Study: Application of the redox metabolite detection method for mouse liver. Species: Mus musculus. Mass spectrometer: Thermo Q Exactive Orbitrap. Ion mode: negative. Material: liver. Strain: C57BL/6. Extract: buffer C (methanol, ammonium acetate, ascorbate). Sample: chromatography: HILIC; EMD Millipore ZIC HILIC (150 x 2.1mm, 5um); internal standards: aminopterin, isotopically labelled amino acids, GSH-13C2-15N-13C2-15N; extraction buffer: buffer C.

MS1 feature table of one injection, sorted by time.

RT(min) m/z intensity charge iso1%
15.06 93.019 2.4e4 - -
15.06 94.030 2.2e4 - -
15.06 211.134 2.1e4 - -
15.11 256.890 4.9e4 - -
15.14 94.993 1.5e5 - -
15.14 122.968 1.2e5 - -
15.14 394.851 3.6e4 - -
15.14 312.172 2.5e4 - -
15.16 108.045 2.1e4 - -
15.19 233.191 2.1e4 - -
15.21 221.182 2.5e4 - -
15.21 123.009 2.2e4 - -
15.24 144.976 2.4e4 - -
15.24 294.180 2.2e4 - -
15.26 96.977 6.6e4 - -
15.26 201.113 2.5e4 - -
15.29 130.087 2.5e4 - -
15.29 142.051 2.3e4 - -
15.31 162.960 1.5e5 - -
15.31 105.056 2.9e4 - -
15.33 400.868 2.0e4 - -
15.34 110.025 1.4e5 - -
15.34 134.048 5.5e4 - -
15.34 188.955 2.4e4 - -
15.36 272.883 2.7e4 - -
15.36 152.927 2.1e4 - -
15.39 168.013 2.6e4 - -
15.39 180.989 2.1e4 - -
15.41 223.134 2.1e4 - -
15.44 133.066 2.8e4 - -
15.44 426.022 2.1e4 - -
15.44 235.904 2.1e4 - -
15.46 140.035 2.2e4 - -
15.49 220.147 4.1e4 - -
15.49 160.062 2.7e4 - -
15.51 154.960 5.3e4 - -
15.54 220.936 2.7e4 - -
15.54 131.071 2.6e4 - -
15.56 75.045 2.5e4 - -
15.59 162.960 1.4e5 - -
15.59 199.134 2.4e4 - -
15.61 166.957 2.4e4 - -
15.61 236.005 2.3e4 - -
15.64 148.962 3.0e4 - -
15.64 288.886 2.6e4 - -
15.64 163.040 2.2e4 - -
15.66 195.051 1.5e5 - -
15.66 145.014 1.3e5 - -
15.66 286.060 1.2e5 - -
15.66 351.057 1.1e5 - -
15.66 346.056 7.9e4 - -
15.66 124.007 7.3e4 - -
15.66 171.006 5.3e4 - -
15.66 133.014 4.5e4 - -
15.66 340.125 3.6e4 - -
15.66 221.182 3.0e4 - -
15.66 332.063 2.6e4 - -
15.66 611.147 2.6e4 - -
15.66 174.017 2.4e4 - -
15.72 74.991 5.1e4 - -
15.72 155.071 3.0e4 - -
15.72 179.056 2.3e4 - -
15.72 127.004 2.3e4 - -
15.72 163.113 2.1e4 - -
15.72 295.885 2.1e4 - -
15.72 84.991 2.1e4 - -
15.74 101.061 1.6e5 - -
15.74 394.966 1.3e5 - -
15.74 112.999 2.5e4 - -
15.77 115.040 1.3e5 - -
15.77 159.103 2.3e4 - -
15.77 93.019 2.0e4 - -
15.79 277.145 2.2e4 - -
15.79 141.056 2.1e4 - -
15.82 296.883 3.2e4 - -
15.82 83.014 3.1e4 - -
15.82 90.028 2.3e4 - -
15.82 126.020 2.0e4 - -
15.87 286.060 4.5e4 - -
15.87 177.029 3.8e4 - -
15.87 351.058 2.1e4 - -
15.89 346.056 2.7e4 - -
15.94 297.153 3.0e4 - -
15.97 244.906 4.2e4 - -
15.99 162.960 1.3e5 - -
15.99 180.989 2.4e4 - -
15.99 127.004 2.1e4 - -
15.99 211.134 2.0e4 - -
16.07 394.965 1.0e5 - -
16.07 267.233 2.3e4 - -
16.09 223.134 2.0e4 - -
16.12 163.077 2.3e4 - -
16.14 192.920 2.4e4 - -
16.16 249.171 2.2e4 - -
16.19 286.060 3.3e4 - -
16.19 277.145 2.4e4 - -
16.19 108.046 2.0e4 - -
16.22 166.015 2.2e4 - -
16.22 160.062 2.1e4 - -
16.24 130.087 2.3e4 - -
16.24 213.143 2.1e4 - -
16.24 162.093 2.1e4 - -
16.27 100.986 1.8e5 - -
16.27 334.896 4.0e4 - -
16.27 410.837 2.3e4 - -
16.29 159.103 2.9e4 - -
16.32 134.048 5.5e4 - -
16.32 286.060 3.8e4 - -
16.32 177.029 3.2e4 - -
16.32 174.017 2.5e4 - -
16.37 158.944 2.2e4 - -
16.39 118.009 2.9e4 - -
16.39 96.960 2.1e4 - -
16.42 220.936 2.2e4 - -
16.42 235.954 2.2e4 - -
16.42 392.864 2.1e4 - -
16.42 340.204 2.1e4 - -
16.44 123.902 3.3e4 - -
16.46 286.060 5.4e4 - -
16.47 100.986 1.8e5 - -
16.47 115.004 1.2e5 - -
16.47 145.014 1.0e5 - -
16.47 195.051 9.0e4 - -
16.47 124.007 5.3e4 - -
16.47 346.056 3.9e4 - -
16.47 171.006 3.3e4 - -
16.47 234.945 2.6e4 - -
16.47 340.125 2.2e4 - -
16.49 115.040 1.3e5 - -
16.49 166.054 7.8e4 - -
16.49 197.155 2.3e4 - -
16.49 133.014 2.2e4 - -
16.52 154.947 7.9e4 - -
16.52 138.942 2.2e4 - -
16.57 135.945 2.9e4 - -
16.57 190.919 2.7e4 - -
16.57 75.045 2.0e4 - -
16.65 162.960 1.4e5 - -
16.65 134.973 2.1e4 - -
16.67 236.005 2.3e4 - -
16.67 330.922 2.2e4 - -
16.67 288.887 2.1e4 - -
16.70 157.051 2.5e4 - -
16.72 139.077 2.5e4 - -
16.75 212.075 2.4e4 - -
16.77 110.025 1.4e5 - -
16.77 153.092 2.5e4 - -
16.77 434.844 2.2e4 - -
16.77 127.004 2.2e4 - -
16.77 149.061 2.1e4 - -
16.80 124.040 5.8e4 - -
16.80 148.962 2.9e4 - -
16.80 126.020 2.2e4 - -
16.82 96.977 5.6e4 - -
16.82 362.855 2.0e4 - -
16.85 276.901 2.6e4 - -
16.85 97.030 2.1e4 - -
16.87 272.883 3.0e4 - -
16.92 111.020 6.5e4 - -
16.95 288.895 2.2e4 - -
16.95 94.030 2.0e4 - -
16.97 162.960 1.1e5 - -
16.97 126.020 2.2e4 - -
17.00 336.868 3.6e4 - -
17.00 166.957 2.4e4 - -
17.00 213.143 2.4e4 - -
17.00 251.947 2.3e4 - -
17.00 173.118 2.2e4 - -
17.00 235.954 2.2e4 - -
17.00 93.018 2.1e4 - -
17.00 164.939 2.0e4 - -
17.02 180.989 2.4e4 - -
17.05 172.958 1.9e5 - -
17.05 135.030 1.8e5 - -
17.05 96.977 5.7e4 - -
17.05 123.009 2.6e4 - -
17.07 130.051 2.5e4 - -
17.07 93.018 2.5e4 - -
17.07 114.020 2.3e4 - -
17.10 134.047 4.0e4 - -
17.10 163.040 2.2e4 - -
17.12 406.903 6.4e4 - -
17.12 162.093 2.1e4 - -
17.12 134.973 2.0e4 - -
17.15 159.066 2.9e4 - -
17.15 199.134 2.2e4 - -
17.17 286.060 5.2e4 - -
17.17 346.056 2.7e4 - -
17.25 100.986 1.8e5 - -
17.30 286.060 3.2e4 - -
17.30 160.062 2.5e4 - -
17.30 187.061 2.1e4 - -
17.32 116.929 2.0e5 - -
17.40 192.920 2.1e4 - -
17.45 131.035 4.9e4 - -
17.45 117.929 3.1e4 - -
17.48 116.929 1.8e5 - -
17.48 96.977 5.3e4 - -
17.50 286.060 4.2e4 - -
17.50 75.045 2.2e4 - -
17.50 166.041 2.0e4 - -
17.50 173.118 2.0e4 - -
17.53 221.182 2.7e4 - -
17.53 123.902 2.4e4 - -
17.58 115.040 1.4e5 - -
17.58 154.960 9.3e4 - -
17.58 332.897 3.2e4 - -
17.60 190.919 2.2e4 - -
17.60 166.015 2.1e4 - -
17.63 286.060 2.6e4 - -
17.65 165.997 2.7e4 - -
17.65 238.889 2.6e4 - -
17.68 235.954 2.3e4 - -
17.70 314.886 7.6e4 - -
17.70 135.945 2.2e4 - -
17.73 158.909 2.8e4 - -
17.73 86.025 2.2e4 - -
17.75 156.908 8.5e4 - -
17.75 160.910 2.9e4 - -
17.75 194.940 2.5e4 - -
17.78 329.925 2.7e4 - -
17.80 220.147 4.3e4 - -
17.80 223.077 2.0e4 - -
17.80 213.143 2.0e4 - -
17.88 211.134 2.2e4 - -
17.90 251.016 2.1e4 - -
17.90 194.940 2.0e4 - -
17.93 116.929 2.0e5 - -
17.93 294.179 2.5e4 - -
17.93 235.954 2.1e4 - -
17.95 96.977 4.9e4 - -
17.95 93.019 2.6e4 - -
18.00 328.925 1.4e5 - -
18.03 135.045 4.8e4 - -
18.03 112.999 2.3e4 - -
18.03 108.046 2.1e4 - -
18.05 250.948 1.9e5 - -
18.05 221.182 2.7e4 - -
18.08 277.145 2.8e4 - -
18.08 236.005 2.4e4 - -
18.08 94.030 2.1e4 - -
18.13 110.025 1.3e5 - -
18.13 394.965 9.5e4 - -
18.13 96.977 5.0e4 - -
18.13 254.015 4.1e4 - -
18.13 180.989 2.3e4 - -
18.13 179.056 2.2e4 - -
18.13 168.013 2.1e4 - -
18.15 134.048 5.3e4 - -
18.15 97.030 2.1e4 - -
18.15 154.972 2.1e4 - -
18.15 268.925 2.0e4 - -
18.18 254.919 1.2e5 - -
18.18 118.009 3.3e4 - -
18.18 159.103 2.2e4 - -
18.20 220.147 3.8e4 - -
18.20 213.143 2.0e4 - -
18.23 151.077 2.7e4 - -
18.23 116.035 2.5e4 - -
18.23 212.075 2.2e4 - -
18.25 100.986 1.9e5 - -
18.25 154.947 5.3e4 - -
18.25 134.048 4.7e4 - -
18.28 354.879 4.8e4 1 25
18.28 112.040 3.1e4 - -
18.28 221.182 2.2e4 - -
18.28 74.025 2.0e4 - -
18.30 172.970 1.4e5 - -
18.30 154.960 9.4e4 - -
18.30 96.977 5.8e4 - -
18.33 174.954 2.0e4 - -
18.36 272.883 2.8e4 - -
18.36 141.056 2.3e4 - -
18.36 130.087 2.2e4 - -
18.38 201.113 2.3e4 - -
18.38 196.936 2.1e4 - -
18.41 195.906 3.2e4 - -
18.41 126.020 2.1e4 - -
18.43 168.961 3.7e4 - -
18.43 232.937 2.5e4 - -
18.46 124.040 6.5e4 - -
18.46 96.977 4.4e4 - -
18.48 276.901 2.9e4 - -
18.48 255.901 2.2e4 - -
18.48 86.025 2.2e4 - -
18.48 93.018 2.2e4 - -
18.48 141.019 2.0e4 - -
18.51 123.056 3.0e4 - -
18.51 173.958 2.1e4 - -
18.56 294.912 6.3e4 - -
18.56 249.171 2.2e4 - -
18.58 110.025 1.6e5 - -
18.58 99.009 7.4e4 - -
18.58 160.062 2.3e4 - -
18.58 123.902 2.1e4 - -
18.61 127.040 2.8e4 - -
18.61 124.007 2.5e4 - -
18.63 194.952 8.2e4 - -
18.63 208.954 2.0e4 - -
18.66 146.966 1.8e5 - -
18.66 157.051 2.2e4 - -
18.66 133.066 2.2e4 - -
18.68 376.861 4.7e4 - -
18.71 96.977 4.8e4 - -
18.71 125.097 2.0e4 - -
18.73 168.013 2.2e4 - -
18.76 134.047 4.2e4 - -
18.78 296.883 2.2e4 - -
18.78 90.028 2.1e4 - -
18.78 142.051 2.0e4 - -
18.86 394.966 1.4e5 - -
18.86 176.942 3.4e4 - -
18.86 195.051 3.3e4 - -
18.86 195.906 2.7e4 - -
18.86 166.015 2.2e4 - -
18.86 139.077 2.0e4 - -
18.88 300.917 3.3e4 - -
18.91 96.977 5.6e4 - -
18.93 122.968 1.4e5 - -
18.93 316.894 4.5e4 - -
18.93 83.014 2.6e4 - -
18.96 235.905 2.2e4 - -
19.01 111.009 8.2e4 - -
19.01 308.883 2.1e4 - -
19.03 140.035 2.3e4 - -
19.06 234.945 4.7e4 - -
19.06 382.866 3.2e4 - -
19.06 239.140 3.2e4 - -
19.08 310.878 3.3e4 - -
19.10 288.887 2.9e4 - -
19.11 350.870 3.4e4 - -
19.16 101.061 1.5e5 - -
19.16 93.001 2.9e4 - -
19.16 306.897 2.4e4 - -
19.16 165.997 2.1e4 - -
19.18 328.879 9.9e4 - -
19.18 116.035 2.4e4 - -
19.18 142.051 2.1e4 - -
19.20 266.929 6.8e4 - -
19.21 434.843 7.2e4 - -
19.21 482.825 2.7e4 - -
19.21 340.910 2.3e4 - -
19.24 394.851 7.5e4 - -
19.24 306.922 6.4e4 - -
19.24 416.842 3.4e4 - -
19.24 294.135 2.4e4 - -
19.24 336.889 2.3e4 - -
19.25 352.894 2.6e4 - -
19.26 240.950 3.3e4 - -
19.26 418.866 2.3e4 - -
19.28 488.829 2.1e4 - -
19.29 344.878 1.1e5 - -
19.29 291.895 8.2e4 - -
19.29 311.891 7.7e4 - -
19.29 355.878 2.4e4 - -
19.29 286.922 2.1e4 - -
19.29 338.885 2.1e4 - -
19.29 456.834 2.1e4 - -
19.31 500.815 4.6e4 - -
19.31 303.903 2.6e4 - -
19.31 524.830 2.2e4 - -
19.34 450.842 5.9e4 - -
19.34 409.868 4.3e4 - -
19.34 606.780 2.6e4 - -
19.36 412.886 3.9e4 - -
19.36 523.820 5.7e4 - -
19.36 384.876 3.1e4 - -
19.36 518.850 3.0e4 - -
19.36 924.678 2.6e4 - -
19.36 391.867 2.2e4 - -
19.36 370.889 2.2e4 - -
19.39 364.874 1.3e5 - -
19.39 397.860 9.3e4 - -
19.39 417.856 7.6e4 - -
19.39 372.894 5.4e4 - -
19.39 576.803 4.4e4 - -
19.39 478.858 4.4e4 - -
19.39 180.989 2.1e4 - -
19.41 456.857 2.3e4 - -
19.41 356.885 3.5e4 - -
19.41 314.900 3.2e4 - -
19.41 403.875 2.8e4 - -
19.41 515.831 2.3e4 - -
19.41 423.871 2.3e4 - -
19.44 124.007 6.8e4 - -
19.44 134.048 5.5e4 - -
19.44 96.977 5.0e4 - -
19.44 195.051 4.3e4 - -
19.44 346.056 3.8e4 - -
19.44 159.066 3.1e4 - -
19.44 611.147 2.9e4 - -
19.44 286.060 2.7e4 - -
19.44 74.994 2.3e4 - -
19.44 326.188 2.3e4 - -
19.46 418.359 2.5e4 - -
19.46 159.103 2.3e4 - -
19.46 350.893 2.2e4 - -
19.46 84.991 2.2e4 - -
19.46 142.051 2.1e4 - -
19.49 629.787 5.9e4 - -
